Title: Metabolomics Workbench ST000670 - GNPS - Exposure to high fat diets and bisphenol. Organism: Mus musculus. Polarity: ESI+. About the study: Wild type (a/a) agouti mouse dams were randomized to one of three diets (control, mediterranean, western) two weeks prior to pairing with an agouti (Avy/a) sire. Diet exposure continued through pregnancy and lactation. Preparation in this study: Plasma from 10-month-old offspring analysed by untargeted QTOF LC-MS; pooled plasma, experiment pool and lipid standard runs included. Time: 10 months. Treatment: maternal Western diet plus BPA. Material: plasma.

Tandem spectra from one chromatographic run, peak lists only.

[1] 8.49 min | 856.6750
strong	184.073 / 706.680 / 802.668 / 856.680
weak	599.506 / 630.623 / 661.615 / 673.516 / 680.667 / 742.563 / 779.534 / 785.625 / 813.575

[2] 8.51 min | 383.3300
strong	219.056 / 279.096 / 383.331
weak	81.069 / 105.082 / 115.073 / 133.107 / 137.134 / 145.102 / 149.021 / 163.114 / 163.145 / 177.043 / 195.018 / 195.052 / 196.106 / 205.079 / 219.069 / 237.028 / 237.065 / 279.119 / 279.161

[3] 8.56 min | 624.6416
strong	264.268 / 265.270 / 534.523 / 604.602 / 606.610
weak	236.237 / 252.269 / 253.265 / 266.274 / 282.280 / 283.283 / 284.282 / 340.357 / 342.361 / 516.509 / 576.595 / 586.586 / 588.608 / 604.390 / 604.484 / 604.527 / 604.554 / 605.590 / 614.382

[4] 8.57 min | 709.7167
strong	369.350 / 698.607
weak	88.113 / 147.115 / 161.133 / 175.146 / 203.177 / 215.182 / 229.192 / 243.207 / 257.225 / 259.241 / 264.267 / 273.258 / 277.219 / 295.226 / 313.290 / 367.324 / 368.180 / 371.361 / 580.487 / 588.586 / 604.600 / 622.625 / 630.616 / 631.555 / 648.626 / 662.578 / 663.567 / 666.609 / 680.594 / 693.590 / 698.527 / 709.713

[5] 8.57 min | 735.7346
strong	369.352 / 722.608 / 735.733
weak	88.113 / 147.115 / 149.133 / 161.133 / 175.149 / 184.074 / 189.163 / 203.177 / 215.178 / 229.194 / 233.224 / 243.211 / 247.245 / 257.226 / 259.245 / 264.267 / 273.255 / 282.277 / 287.269 / 301.215 / 319.226 / 339.286 / 368.208 / 604.511 / 605.616 / 617.166 / 630.616 / 648.638 / 687.571 / 698.604 / 704.594 / 709.727 / 722.507

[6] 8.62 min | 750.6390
strong	727.562 / 739.632 / 750.638
weak	88.112 / 310.307 / 359.217 / 369.350 / 370.377 / 671.607 / 703.562 / 726.636 / 726.669 / 727.636 / 727.721 / 739.506 / 739.559 / 739.705 / 748.223

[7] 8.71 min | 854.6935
strong	184.073 / 650.643 / 668.654 / 854.698
weak	264.268 / 282.279 / 300.289 / 318.301 / 368.388 / 632.633 / 851.947

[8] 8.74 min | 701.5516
strong	579.532 / 690.633 / 694.679 / 701.546
weak	264.268 / 333.202 / 369.349 / 370.354 / 371.358 / 383.369 / 407.246 / 618.617 / 658.595 / 658.617 / 676.661 / 694.537 / 694.588

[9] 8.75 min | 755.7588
strong	579.535 / 701.545 / 755.759
weak	88.112 / 184.072 / 333.201 / 333.226 / 369.349 / 371.359 / 383.360 / 454.361 / 618.612 / 658.613 / 666.585 / 668.653 / 668.688 / 690.635 / 694.543 / 694.673 / 701.457

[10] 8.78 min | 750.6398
strong	737.618 / 750.637
weak	88.112 / 147.117 / 301.215 / 369.351 / 370.356 / 579.539 / 688.576 / 709.357 / 709.392 / 723.527 / 723.606 / 735.275 / 737.529 / 748.240

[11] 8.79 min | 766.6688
strong	750.638 / 766.666
weak	59.063 / 88.112 / 184.073 / 369.351 / 709.367 / 725.547 / 737.590 / 737.624 / 737.649 / 750.560 / 751.801

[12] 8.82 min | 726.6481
strong	369.352 / 722.609 / 726.638
weak	88.113 / 147.117 / 161.133 / 175.148 / 189.162 / 215.180 / 229.193 / 243.208 / 247.241 / 257.225 / 259.241 / 287.277 / 301.213 / 319.226 / 337.240 / 357.202 / 358.207 / 359.215 / 367.344 / 370.354 / 371.359 / 397.384 / 579.361 / 635.522 / 661.535 / 669.559 / 684.613 / 687.563 / 705.496 / 705.578 / 722.507 / 722.668 / 724.217

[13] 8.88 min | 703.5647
strong	369.351 / 696.591 / 703.558
weak	147.116 / 161.133 / 175.149 / 184.072 / 217.197 / 229.197 / 243.209 / 247.241 / 257.229 / 259.240 / 287.280 / 292.285 / 293.212 / 311.220 / 333.202 / 334.212 / 335.220 / 368.170 / 370.349 / 581.544 / 633.636 / 679.564 / 679.587 / 696.485 / 696.698

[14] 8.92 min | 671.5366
strong	264.268 / 632.634 / 650.647 / 671.536
weak	252.269 / 282.279 / 285.183 / 303.193 / 368.388 / 369.344 / 602.626 / 614.623

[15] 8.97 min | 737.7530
strong	88.113 / 632.632 / 708.695 / 737.746
weak	264.268 / 282.278 / 383.364 / 384.369 / 409.326 / 411.347 / 435.345 / 450.294 / 575.493 / 579.532 / 614.624 / 650.643 / 663.454 / 702.577 / 708.410 / 708.612 / 720.512 / 720.583

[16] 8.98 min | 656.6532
strong	264.267 / 632.630 / 656.650
weak	252.268 / 268.298 / 282.279 / 368.387 / 369.356 / 370.353 / 413.285 / 439.377 / 467.402 / 590.622 / 590.645 / 591.375 / 602.614 / 608.600 / 608.632 / 614.626 / 632.498 / 632.566

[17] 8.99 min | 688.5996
strong	369.338 / 632.633 / 633.576 / 656.652 / 668.616 / 688.599
weak	133.086 / 135.114 / 175.145 / 177.111 / 181.088 / 264.268 / 265.257 / 297.255 / 303.204 / 339.287 / 367.332 / 370.361 / 467.412 / 503.307 / 503.322 / 606.543 / 608.611 / 609.646 / 621.578 / 633.538 / 634.657 / 651.582 / 668.164 / 668.373 / 668.494 / 668.585 / 668.683 / 671.568

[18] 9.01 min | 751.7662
strong	102.127 / 264.268 / 579.534 / 580.535 / 632.628 / 660.599 / 695.564 / 710.387 / 711.376 / 751.765
weak	88.112 / 282.275 / 339.289 / 340.289 / 369.353 / 383.213 / 395.350 / 397.379 / 398.389 / 614.624 / 634.612 / 650.637 / 650.662 / 659.595 / 688.601 / 694.533 / 694.641 / 695.384 / 695.498 / 695.623 / 695.666 / 695.701 / 695.729 / 696.168 / 709.378 / 716.583

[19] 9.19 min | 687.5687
strong	383.331 / 687.569
weak	319.225 / 369.351

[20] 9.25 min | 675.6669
strong	360.352 / 640.626
weak	281.284 / 638.579 / 641.689 / 641.911 / 642.072 / 642.110 / 642.280 / 642.477 / 642.667 / 642.879 / 658.640 / 675.665

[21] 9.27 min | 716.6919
strong	59.062 / 711.568 / 716.691
weak	325.213 / 343.224 / 703.696

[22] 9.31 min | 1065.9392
strong	391.286 / 599.504 / 640.630 / 675.665 / 881.758 / 916.797 / 1065.946
weak	149.023 / 167.034 / 261.147 / 279.160 / 310.310 / 360.355 / 390.055 / 392.288 / 408.309 / 601.520 / 603.534 / 617.512 / 619.520 / 641.585 / 641.630 / 658.642 / 856.739 / 863.750 / 899.773 / 916.711 / 1048.867

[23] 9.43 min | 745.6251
strong	341.209 / 709.553 / 745.624
weak	59.063 / 709.637 / 743.235

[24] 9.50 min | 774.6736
strong	184.073 / 760.583 / 774.672
weak	88.112 / 185.076 / 369.352 / 685.552 / 687.567 / 756.538

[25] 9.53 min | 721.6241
strong	439.378 / 551.502 / 712.644 / 721.622
weak	59.062 / 239.237 / 411.348 / 467.410 / 495.440 / 523.475 / 579.535 / 580.531 / 712.518 / 712.570 / 719.313

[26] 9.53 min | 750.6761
strong	88.112 / 721.622 / 750.673
weak	411.354 / 439.376 / 451.218 / 451.377 / 477.395 / 549.486 / 551.502 / 577.515 / 580.533 / 617.186 / 625.982 / 712.568 / 712.645 / 715.632 / 721.478 / 721.517 / 721.543 / 748.252 / 748.297

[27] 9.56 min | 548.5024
strong	143.015 / 149.061 / 329.216 / 419.342 / 475.412 / 515.416 / 532.443 / 548.506
weak	107.046 / 107.067 / 121.062 / 147.079 / 163.109 / 167.068 / 227.130 / 430.098 / 532.388 / 532.412

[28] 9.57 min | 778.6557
strong	491.341 / 717.600 / 731.582 / 740.670 / 743.621 / 753.671 / 761.636 / 778.656
weak	184.076 / 255.056 / 271.048 / 419.352 / 466.396 / 473.329 / 475.418 / 479.298 / 491.369 / 491.387 / 507.341 / 515.420 / 522.520 / 616.174 / 617.174 / 617.201 / 712.179 / 717.645 / 740.523 / 740.595 / 740.615 / 740.715 / 753.532 / 753.568 / 753.581 / 753.611 / 760.636 / 760.661

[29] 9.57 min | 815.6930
strong	184.072 / 795.631 / 815.697
weak	125.000 / 185.075 / 197.080 / 287.246 / 491.343 / 493.428 / 494.428 / 518.427 / 520.464 / 544.436 / 547.467 / 548.476 / 548.496 / 573.494 / 574.492 / 602.515 / 617.179 / 717.605 / 740.639 / 740.714 / 743.622 / 753.649 / 753.674 / 753.707 / 761.644 / 777.623 / 778.562 / 778.602 / 778.664 / 795.717 / 797.551 / 797.589 / 798.658

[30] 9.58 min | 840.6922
strong	817.611 / 838.633 / 838.694 / 840.702
weak	184.073 / 469.407 / 539.426 / 543.438 / 545.457 / 547.469 / 565.421 / 565.485 / 567.449 / 571.468 / 573.483 / 597.483 / 599.504 / 601.521 / 625.525 / 761.508 / 773.542 / 779.517 / 782.569 / 791.541 / 795.652 / 804.546 / 815.619 / 815.699 / 817.705 / 820.555 / 821.659 / 823.657 / 823.695 / 838.503 / 838.555 / 838.755

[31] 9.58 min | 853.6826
strong	599.503 / 817.616 / 838.630 / 840.702 / 853.695
weak	59.062 / 184.072 / 337.275 / 517.425 / 543.442 / 545.460 / 547.463 / 551.515 / 569.456 / 571.475 / 573.486 / 575.485 / 597.494 / 601.515 / 773.536 / 779.612 / 780.562 / 782.563 / 805.685 / 815.695 / 817.700 / 820.782 / 821.662 / 822.576 / 823.689 / 838.683 / 838.726 / 838.768 / 840.557 / 840.790 / 841.620

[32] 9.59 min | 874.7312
strong	184.073 / 591.499 / 599.501 / 864.707 / 864.763 / 874.731
weak	287.234 / 311.258 / 337.273 / 493.410 / 519.445 / 543.442 / 549.487 / 551.503 / 565.482 / 567.436 / 573.480 / 575.503 / 577.519 / 597.487 / 601.519 / 623.498 / 625.504 / 782.575 / 786.600 / 787.603 / 838.623 / 838.675 / 840.672 / 840.719 / 847.688 / 847.733 / 853.680 / 853.742 / 864.518 / 864.654

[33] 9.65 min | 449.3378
strong	59.062 / 383.328 / 413.266
weak	59.074 / 173.111 / 248.965 / 301.143 / 383.368 / 396.268 / 413.193 / 413.312 / 449.339

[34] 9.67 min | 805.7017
strong	786.601
weak	184.072 / 413.266 / 414.271 / 415.273 / 622.488 / 746.484 / 769.630 / 805.694

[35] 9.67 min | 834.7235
strong	184.073 / 575.507 / 577.515 / 786.599 / 805.554 / 805.691 / 834.722
weak	88.112 / 413.268 / 414.270 / 415.273 / 549.482 / 577.549 / 603.533 / 603.564 / 621.484 / 622.489 / 622.551 / 651.524 / 745.481 / 745.619 / 746.482 / 769.626 / 775.523 / 787.766 / 805.455 / 805.763 / 806.566 / 817.704

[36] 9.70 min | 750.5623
strong	369.351 / 453.391 / 478.391 / 527.444 / 565.525 / 726.658 / 730.610 / 750.553
weak	88.112 / 135.116 / 149.131 / 175.147 / 189.163 / 213.161 / 243.206 / 245.225 / 247.239 / 257.224 / 327.241 / 367.332 / 385.346 / 425.367 / 429.385 / 439.373 / 445.380 / 467.408 / 471.382 / 478.374 / 481.423 / 537.499 / 677.551 / 730.482 / 730.526 / 730.560 / 730.670 / 733.593

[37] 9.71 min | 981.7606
strong	291.232 / 655.492 / 963.725 / 964.733 / 981.771
weak	239.091 / 292.234 / 299.065 / 347.258 / 355.065 / 359.028 / 429.087 / 430.090 / 491.411 / 493.419 / 503.102 / 517.419 / 519.446 / 549.479 / 573.480 / 575.506 / 601.519 / 656.497 / 790.609 / 790.695 / 860.542 / 860.580 / 860.695 / 860.737 / 895.670 / 963.666 / 963.814 / 964.816 / 965.708 / 979.737 / 979.821

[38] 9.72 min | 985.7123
strong	963.726 / 964.729 / 981.767 / 982.284 / 985.709
weak	59.063 / 291.231 / 292.233 / 299.060 / 347.257 / 355.075 / 415.030 / 429.085 / 505.107 / 549.483 / 575.498 / 601.515 / 655.495 / 656.490 / 677.476 / 790.689 / 860.629 / 860.645 / 860.683 / 860.738 / 965.116 / 965.234 / 980.283 / 980.740 / 980.771 / 980.839 / 981.276 / 981.620 / 981.674 / 981.710 / 981.823

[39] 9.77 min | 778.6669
strong	711.568 / 743.620
weak	88.111 / 237.042 / 239.059 / 243.015 / 255.050 / 271.048 / 343.222 / 479.405 / 481.422 / 491.339 / 497.323 / 505.424 / 507.431 / 522.526 / 540.534 / 547.474 / 549.495 / 575.503 / 577.521 / 589.516 / 617.179 / 651.147 / 711.644 / 711.712 / 761.635

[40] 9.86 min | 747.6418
strong	369.350 / 708.630 / 745.629 / 747.633
weak	59.063 / 88.112 / 184.075 / 370.353 / 371.354 / 384.374 / 461.356 / 467.411 / 489.387 / 579.537 / 601.515 / 673.591 / 706.609 / 708.435 / 745.567 / 745.756
